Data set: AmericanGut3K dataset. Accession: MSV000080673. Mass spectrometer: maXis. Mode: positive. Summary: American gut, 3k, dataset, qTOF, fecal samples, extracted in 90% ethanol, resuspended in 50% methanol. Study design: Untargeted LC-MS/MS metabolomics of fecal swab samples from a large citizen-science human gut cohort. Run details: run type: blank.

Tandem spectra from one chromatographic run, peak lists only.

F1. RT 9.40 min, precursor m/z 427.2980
- 50-100%: 425.3301, 385.7167, 337.3247, 258.9369, 246.8308, 237.1107, 205.1198, 201.0478, 137.1320, 81.0672

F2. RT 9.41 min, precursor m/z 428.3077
- 50-100%: 428.3095, 90.9782
- 15-50%: 426.7615, 426.0913, 355.3227, 355.2204, 302.3112, 292.9905, 246.1543, 165.1287

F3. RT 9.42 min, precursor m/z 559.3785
- 50-100%: 559.3825
- 15-50%: 190.9026, 87.0455
- 4-15%: 482.3020, 447.1793, 401.0048, 378.9029, 285.0130, 206.1387, 139.0711

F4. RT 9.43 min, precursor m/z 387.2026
- 50-100%: 387.2007
- 15-50%: 385.2914, 385.2572
- 4-15%: 385.1770, 341.1893, 340.1024, 339.3508, 283.1577, 220.0992, 146.9097

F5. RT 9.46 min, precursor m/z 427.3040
- 50-100%: 427.3040
- 4-15%: 425.1217, 425.0758, 365.1768, 345.7991, 284.8165, 247.2410, 98.9185
- 0-4%: 214.9740

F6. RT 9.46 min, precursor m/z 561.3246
- 50-100%: 561.3249, 559.3831, 310.3108
- 15-50%: 559.5267, 327.3416, 299.3050, 282.2800
- 4-15%: 559.2871, 458.3038, 233.1792

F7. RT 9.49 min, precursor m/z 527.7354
- 50-100%: 190.9031
- 15-50%: 208.9162
- 4-15%: 525.2589, 524.8407, 298.9908, 287.1407, 192.9026, 191.9104, 190.8723, 137.1002

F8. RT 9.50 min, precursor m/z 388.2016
- 50-100%: 388.1991, 386.3722, 386.2947, 386.2526, 341.1891, 283.1595
- 15-50%: 340.3587, 329.1613, 306.2215, 220.8660

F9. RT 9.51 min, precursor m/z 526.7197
- 50-100%: 190.9028
- 15-50%: 524.3233, 208.9123, 191.9058
- 4-15%: 524.6304, 523.5938, 509.4051, 495.8583, 471.2276, 400.9614

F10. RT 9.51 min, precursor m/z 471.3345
- 50-100%: 471.3296
- 4-15%: 469.7525, 409.2487, 387.0123, 358.6565, 255.0772, 223.1216, 149.0935, 146.9141, 121.0647

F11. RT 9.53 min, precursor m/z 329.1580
- 50-100%: 329.1576
- 4-15%: 311.1729, 310.9619, 310.2705, 229.0700, 209.0258, 168.0130, 96.0168, 90.9847, 90.9748

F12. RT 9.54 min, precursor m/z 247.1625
- 50-100%: 124.0869
- 15-50%: 247.1660
- 4-15%: 218.1348, 189.1124, 165.1032, 148.0893, 125.0900, 108.0843, 80.9490
- 0-4%: 147.1187

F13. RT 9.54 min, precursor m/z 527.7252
- 50-100%: 190.9028
- 15-50%: 208.9170, 191.9065
- 4-15%: 524.5092, 335.0568, 333.8912, 304.8825, 227.1985, 209.9129, 158.0193

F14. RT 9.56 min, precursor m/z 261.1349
- 50-100%: 249.9078, 245.1718, 231.0135, 208.8891, 161.0945, 105.0719

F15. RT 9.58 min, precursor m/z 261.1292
- 50-100%: 261.1291
- 4-15%: 258.8926, 258.2787, 237.8988, 231.0264, 181.1719, 148.9299, 115.0832, 90.9773

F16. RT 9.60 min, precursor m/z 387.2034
- 50-100%: 387.2004
- 15-50%: 385.2960, 385.2560
- 4-15%: 385.2234, 341.1885, 301.1562, 295.1887, 177.1097
- 0-4%: 338.3426, 170.9205

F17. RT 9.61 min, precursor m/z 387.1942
- 50-100%: 385.2539
- 15-50%: 385.2913, 385.2038, 371.2269, 345.0038, 341.1964, 305.8772, 220.8673, 219.0540, 206.9739

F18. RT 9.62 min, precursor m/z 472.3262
- 50-100%: 472.3298
- 15-50%: 469.3111, 468.9622, 428.2840, 427.2678, 171.0133, 138.9059, 137.0096, 136.0365, 85.1003

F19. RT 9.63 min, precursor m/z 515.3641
- 50-100%: 513.4164, 268.8479, 190.8996
- 15-50%: 512.3893, 437.1723, 436.9832, 348.9200, 297.1845, 272.1562, 85.1053

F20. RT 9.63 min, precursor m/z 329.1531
- 50-100%: 329.1570
- 4-15%: 327.1525, 270.1390, 253.1647, 233.8754, 207.1290, 168.0528, 102.0794, 98.9849, 91.0564

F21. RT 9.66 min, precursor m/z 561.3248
- 50-100%: 561.3239, 559.5198, 559.3785
- 15-50%: 310.3132
- 4-15%: 559.4708, 559.1144, 558.3776, 282.2730, 267.7964, 190.9110

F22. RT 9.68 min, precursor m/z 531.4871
- 50-100%: 531.4890
- 4-15%: 529.3417, 490.9982, 475.3140, 332.9747, 297.1053, 221.8501, 191.9092, 178.1314, 82.0294

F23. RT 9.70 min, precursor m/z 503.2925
- 50-100%: 503.2852
- 15-50%: 501.3773
- 4-15%: 458.7888, 457.2610, 441.0807, 428.2802, 175.9488, 168.0782, 161.1350, 82.9414

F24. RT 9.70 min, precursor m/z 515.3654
- 50-100%: 469.3339, 190.9040, 80.9493
- 15-50%: 513.1985, 449.3054, 385.2001, 371.8053, 232.1265, 223.0953, 191.9030

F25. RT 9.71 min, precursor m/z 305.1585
- 50-100%: 305.1592
- 15-50%: 80.9493
- 4-15%: 303.1414, 298.9229, 247.9867, 140.9066, 138.9118
- 0-4%: 189.1282

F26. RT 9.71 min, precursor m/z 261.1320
- 50-100%: 261.1315
- 4-15%: 249.9085, 243.1180, 233.1884, 210.9038, 206.1181, 204.0551, 203.0735, 191.8717, 138.1033

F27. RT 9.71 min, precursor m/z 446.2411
- 50-100%: 446.2465, 443.3310
- 15-50%: 444.3347, 399.2349, 317.0031, 285.1179, 256.2420, 152.1428, 122.9371, 115.0147

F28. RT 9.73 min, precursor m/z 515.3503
- 50-100%: 515.3503
- 4-15%: 513.3377, 512.3685, 381.1274, 347.0467, 290.8358, 208.9184, 192.9026, 190.9038, 186.9462

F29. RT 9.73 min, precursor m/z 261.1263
- 50-100%: 238.8762, 221.1146, 165.0912, 161.0953, 124.0862, 123.0425, 85.1004
- 15-50%: 245.1642, 219.0999, 203.8786

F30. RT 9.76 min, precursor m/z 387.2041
- 50-100%: 387.1988
- 15-50%: 385.2942, 385.2507
- 4-15%: 385.1988, 385.1114, 342.2032, 341.1813, 218.9244, 133.1006, 80.9452

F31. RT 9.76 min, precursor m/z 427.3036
- 50-100%: 427.3066
- 4-15%: 425.2906, 386.9762, 381.4269, 307.2168, 272.0988, 211.0950, 208.9068, 169.1044, 89.0603

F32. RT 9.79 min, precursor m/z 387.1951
- 50-100%: 387.1976
- 15-50%: 385.2858
- 4-15%: 385.1837, 283.1528, 216.9202, 190.9002, 184.8868, 127.0036, 126.0363, 83.0837

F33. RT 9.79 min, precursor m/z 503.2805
- 50-100%: 503.2824
- 4-15%: 501.3794, 501.3397, 458.2878, 457.2791, 433.1080, 284.8126, 258.0789, 192.9037, 123.0832

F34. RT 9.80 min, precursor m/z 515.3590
- 50-100%: 515.3582
- 4-15%: 513.4907, 512.3697, 494.8788, 493.8546, 290.8302, 210.9096, 190.9036, 149.0954, 87.0446

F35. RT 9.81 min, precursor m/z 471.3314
- 50-100%: 471.3282
- 4-15%: 469.2002, 451.3528, 381.1397, 325.6840, 305.0005, 203.1311, 115.9654, 96.0873, 80.9476

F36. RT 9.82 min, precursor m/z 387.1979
- 50-100%: 387.1994
- 15-50%: 385.2588
- 4-15%: 385.2199, 341.1903, 303.1775, 283.1465, 216.9225, 190.9092, 123.0488, 84.0912

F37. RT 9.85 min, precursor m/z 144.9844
- 50-100%: 121.9654
- 4-15%: 131.9590

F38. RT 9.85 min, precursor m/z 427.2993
- 50-100%: 427.3042
- 15-50%: 90.9751
- 4-15%: 425.2821, 380.2355, 357.2076, 281.2065, 191.9039, 190.8975, 165.0971, 80.9476

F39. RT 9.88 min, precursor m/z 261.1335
- 50-100%: 261.1322
- 4-15%: 250.8979, 226.8946, 211.8917, 206.1218, 192.9116, 90.9756

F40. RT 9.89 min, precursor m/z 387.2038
- 50-100%: 385.2584
- 15-50%: 341.1956, 339.0054, 299.1481, 272.9738, 169.0585
- 4-15%: 371.2270, 342.7643, 323.2763, 190.9023

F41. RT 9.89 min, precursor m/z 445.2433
- 50-100%: 445.2413
- 15-50%: 443.3345, 399.2407
- 4-15%: 443.2990, 400.2399, 397.3004, 341.1891, 186.9870, 163.0015, 81.0721

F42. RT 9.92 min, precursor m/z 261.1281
- 50-100%: 261.1302
- 4-15%: 107.9704, 90.9757
- 0-4%: 245.1405, 231.8967, 209.8994

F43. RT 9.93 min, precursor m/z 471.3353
- 50-100%: 471.3285
- 4-15%: 469.3386, 425.3152, 386.9817, 336.9803, 322.9838, 257.1843, 210.1896, 134.0183, 85.0989

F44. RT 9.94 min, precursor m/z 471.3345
- 50-100%: 471.3313
- 4-15%: 451.3533, 389.0462, 349.1090, 327.2512, 301.0679, 262.8600, 205.1087, 136.0120, 80.9452

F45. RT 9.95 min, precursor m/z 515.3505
- 50-100%: 515.3564
- 4-15%: 513.3254, 336.8072, 277.2027, 246.2564, 190.8996, 168.9183, 162.9942, 146.1158, 133.0870

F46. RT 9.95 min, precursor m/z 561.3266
- 50-100%: 561.3275, 559.3808
- 15-50%: 559.5168
- 4-15%: 515.3259, 394.9484, 310.3111, 282.2818, 226.9544, 158.9649, 87.0428

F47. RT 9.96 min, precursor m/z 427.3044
- 50-100%: 427.3005
- 15-50%: 90.9763
- 4-15%: 425.3411, 425.2906, 381.0214, 307.0843, 245.1592, 222.1366, 168.0408
- 0-4%: 358.0496

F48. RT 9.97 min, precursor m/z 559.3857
- 50-100%: 559.3853
- 15-50%: 556.3656, 515.3237, 87.0448
- 4-15%: 557.4916, 557.4213, 457.2737, 371.1210, 371.0610, 223.0657

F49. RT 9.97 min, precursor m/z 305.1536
- 50-100%: 305.1578
- 4-15%: 303.0986, 296.2855, 245.1613, 220.1102, 169.0991, 133.0242
- 0-4%: 303.1873, 253.8829, 150.0840

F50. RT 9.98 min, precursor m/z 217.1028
- 50-100%: 217.1028
- 15-50%: 80.9465
- 4-15%: 151.9339

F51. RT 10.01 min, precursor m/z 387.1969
- 50-100%: 387.1979
- 15-50%: 385.2570
- 4-15%: 371.2548, 341.1861, 312.0780, 295.1868, 135.9711, 90.9744
- 0-4%: 184.8864, 82.9456

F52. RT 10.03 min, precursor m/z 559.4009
- 50-100%: 557.3690, 515.3226, 87.0440
- 15-50%: 557.4250, 556.4173, 556.3780, 226.9567, 225.0354, 198.8598, 186.9901

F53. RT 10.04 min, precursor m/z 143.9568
- 50-100%: 121.9653
- 15-50%: 131.9613
- 4-15%: 118.9653, 102.0549
- 0-4%: 117.9797

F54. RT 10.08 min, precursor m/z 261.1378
- 50-100%: 252.9223, 244.1789, 231.0380, 216.1432, 215.1353, 205.1215, 161.0948, 134.0176, 90.9797
- 15-50%: 233.9404

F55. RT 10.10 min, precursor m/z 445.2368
- 50-100%: 445.2385
- 15-50%: 443.3297, 443.3006, 399.2400
- 4-15%: 378.3102, 371.2227, 351.6891, 191.9713, 158.9698, 109.9692

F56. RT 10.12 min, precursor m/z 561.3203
- 50-100%: 561.3196, 559.3788
- 15-50%: 559.5345
- 4-15%: 515.3181, 396.9851, 396.1802, 330.8529, 282.2807, 207.2127, 158.9713

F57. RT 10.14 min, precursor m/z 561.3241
- 50-100%: 561.3269, 559.5204, 559.3812
- 4-15%: 517.9586, 515.3290, 495.2972, 457.2801, 310.3054, 245.0677, 107.9687

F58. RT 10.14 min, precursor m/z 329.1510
- 50-100%: 327.3781, 311.1945, 281.8967, 268.2686, 267.1859, 214.8826, 159.0809, 135.0036, 130.0274, 126.1343

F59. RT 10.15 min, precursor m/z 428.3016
- 50-100%: 426.2799, 90.9769, 82.9495
- 15-50%: 426.1942, 310.8698, 301.1823, 297.1362, 262.0077, 254.2551, 208.9141

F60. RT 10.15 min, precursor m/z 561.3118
- 50-100%: 559.3864
- 15-50%: 559.5156
- 4-15%: 558.5313, 558.3914, 448.1637, 394.9457, 310.3116, 282.2765, 197.0796, 158.9577

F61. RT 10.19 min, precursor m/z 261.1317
- 50-100%: 261.1315
- 4-15%: 228.8937, 219.0064, 204.1855, 151.0012, 123.0405
- 0-4%: 192.8746, 191.9068, 124.8971, 116.9661

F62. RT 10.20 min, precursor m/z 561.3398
- 50-100%: 559.3814
- 15-50%: 559.5144
- 4-15%: 559.3076, 539.7887, 310.3115, 271.0708, 226.1193, 91.9739, 90.9783, 87.0449

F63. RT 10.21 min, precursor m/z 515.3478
- 50-100%: 513.3853, 513.3419, 512.9600, 471.2649, 465.7724, 398.8128, 381.2479, 324.9800, 217.0745, 173.0206

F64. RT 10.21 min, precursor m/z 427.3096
- 50-100%: 425.3153, 425.1407, 424.4451, 413.1662, 261.0698, 258.8898, 188.9053, 163.1096, 123.0447, 90.9752

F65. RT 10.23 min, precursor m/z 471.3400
- 50-100%: 469.3796, 469.3311, 469.2627, 468.3833, 468.3409, 399.1186, 371.1757, 224.1261, 125.0951, 104.9921

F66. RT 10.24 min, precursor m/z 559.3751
- 50-100%: 559.3817
- 15-50%: 556.3705
- 4-15%: 515.3154, 409.1634, 285.1901, 240.9122, 225.0386, 158.9621, 150.9782, 87.0427

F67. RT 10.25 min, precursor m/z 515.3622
- 50-100%: 513.5192, 512.4266, 419.7919, 380.9384, 345.8741, 252.2674, 227.9518, 177.1126, 135.0822, 115.9643

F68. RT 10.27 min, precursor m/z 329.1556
- 50-100%: 329.1571
- 15-50%: 327.1754
- 4-15%: 283.1518, 247.8828, 198.9723, 191.8988, 163.1805, 158.9641, 106.0851, 90.9774

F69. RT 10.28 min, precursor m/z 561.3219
- 50-100%: 561.3292, 559.5182, 559.3835
- 4-15%: 558.3616, 550.4526, 495.9713, 491.1329, 407.1078, 393.2170, 282.2817

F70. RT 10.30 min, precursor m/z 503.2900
- 50-100%: 501.3734, 501.3336, 457.2869
- 15-50%: 454.9865, 434.1169, 317.9892, 272.9810, 269.1707, 259.0222, 132.0965

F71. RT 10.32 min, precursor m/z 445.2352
- 50-100%: 445.2398
- 15-50%: 443.3051
- 4-15%: 443.2663, 399.2290, 378.2259, 342.2060, 306.8905, 276.2015, 95.0835, 82.9444

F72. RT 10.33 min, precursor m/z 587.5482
- 50-100%: 587.5494
- 15-50%: 216.9254
- 4-15%: 584.3792, 544.9395, 518.9860, 485.2931, 432.9262, 214.1186, 129.0486, 121.0976

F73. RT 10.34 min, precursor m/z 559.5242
- 50-100%: 559.5158
- 15-50%: 557.3837, 557.3526, 556.3665, 522.4240, 515.3239, 343.1794, 226.9529, 87.0442
- 4-15%: 181.9492

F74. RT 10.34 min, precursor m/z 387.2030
- 50-100%: 387.2006
- 15-50%: 385.2839, 385.2549
- 4-15%: 385.1740, 355.2793, 341.1912, 313.2001, 222.0744, 198.0894, 120.0716

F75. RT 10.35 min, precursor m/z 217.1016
- 50-100%: 90.9767, 80.9497
- 15-50%: 151.9378, 148.9336, 146.0997, 133.9311

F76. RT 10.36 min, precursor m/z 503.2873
- 50-100%: 503.2861
- 15-50%: 501.3467
- 4-15%: 501.3687, 478.3133, 458.2881, 457.2779, 364.8474, 301.0044, 198.0155, 80.9477

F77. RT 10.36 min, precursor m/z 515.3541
- 50-100%: 515.3517
- 4-15%: 513.3395, 427.2562, 396.9254, 346.9834, 318.7879, 280.9835, 279.2475, 133.0881, 82.9443

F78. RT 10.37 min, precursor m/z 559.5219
- 50-100%: 559.5156
- 4-15%: 557.3864, 557.3344, 520.9982, 515.3190, 388.9439, 216.9219, 204.9873, 183.0876, 87.0444

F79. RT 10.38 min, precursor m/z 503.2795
- 50-100%: 503.2837
- 15-50%: 501.3704, 501.3376, 457.2810
- 4-15%: 458.2849, 438.9169, 223.0442, 184.1093, 168.0752, 110.1040

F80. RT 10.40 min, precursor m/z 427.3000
- 50-100%: 427.3044
- 4-15%: 405.0363, 386.9766, 369.8842, 348.1855, 337.1677, 308.9536, 260.8891, 208.9100, 90.9780

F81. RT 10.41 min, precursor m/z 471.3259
- 50-100%: 471.3282
- 4-15%: 468.3402, 468.2691, 430.9760, 426.8875, 403.9774, 268.1135, 241.1575, 216.9265, 115.9689

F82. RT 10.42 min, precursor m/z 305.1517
- 50-100%: 257.1333, 113.0539
- 15-50%: 303.1362, 277.9641, 263.0058, 236.9940, 229.0324, 202.9787

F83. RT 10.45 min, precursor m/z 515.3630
- 50-100%: 515.3568
- 4-15%: 513.4059, 469.2511, 459.0066, 369.2038, 356.2519, 334.9702, 277.1762, 208.9608, 162.9960

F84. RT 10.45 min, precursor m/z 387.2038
- 50-100%: 387.1982
- 15-50%: 385.2994, 385.2620
- 4-15%: 385.1637, 341.1662, 331.1627, 283.1533, 269.7954, 172.9850, 131.0687

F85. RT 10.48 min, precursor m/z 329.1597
- 50-100%: 329.1559
- 4-15%: 327.2148, 281.9047, 264.8908, 233.0120, 193.0473, 134.0166, 122.1152, 91.9856, 90.9767

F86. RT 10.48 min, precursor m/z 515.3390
- 50-100%: 513.3842, 475.0159, 446.9734, 358.9035, 314.9393, 265.2512, 264.0655, 195.0242, 162.9912, 158.9946

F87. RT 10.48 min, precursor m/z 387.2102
- 50-100%: 385.3003, 385.2540
- 15-50%: 341.1943, 323.6843, 271.1339, 190.9025, 123.0408
- 4-15%: 385.2175, 191.1575, 148.9606

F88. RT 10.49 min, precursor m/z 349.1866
- 50-100%: 349.1859
- 15-50%: 347.1714
- 4-15%: 347.3003, 347.2030, 347.0182, 279.1572, 260.9967, 227.2033, 213.1109, 99.0793

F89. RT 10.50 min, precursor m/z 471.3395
- 50-100%: 469.3206, 402.9489, 304.0201, 169.1002, 82.9438
- 15-50%: 468.3434, 402.0763, 349.9496, 300.9956, 271.1111

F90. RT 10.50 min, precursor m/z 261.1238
- 50-100%: 245.1260, 228.9014, 221.1492, 179.1050, 143.0609, 135.9689

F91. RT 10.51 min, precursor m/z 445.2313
- 50-100%: 443.3362, 443.2996, 399.2388
- 15-50%: 278.9658, 161.0213, 107.9661, 106.9665, 89.0602
- 4-15%: 399.2008, 90.9755
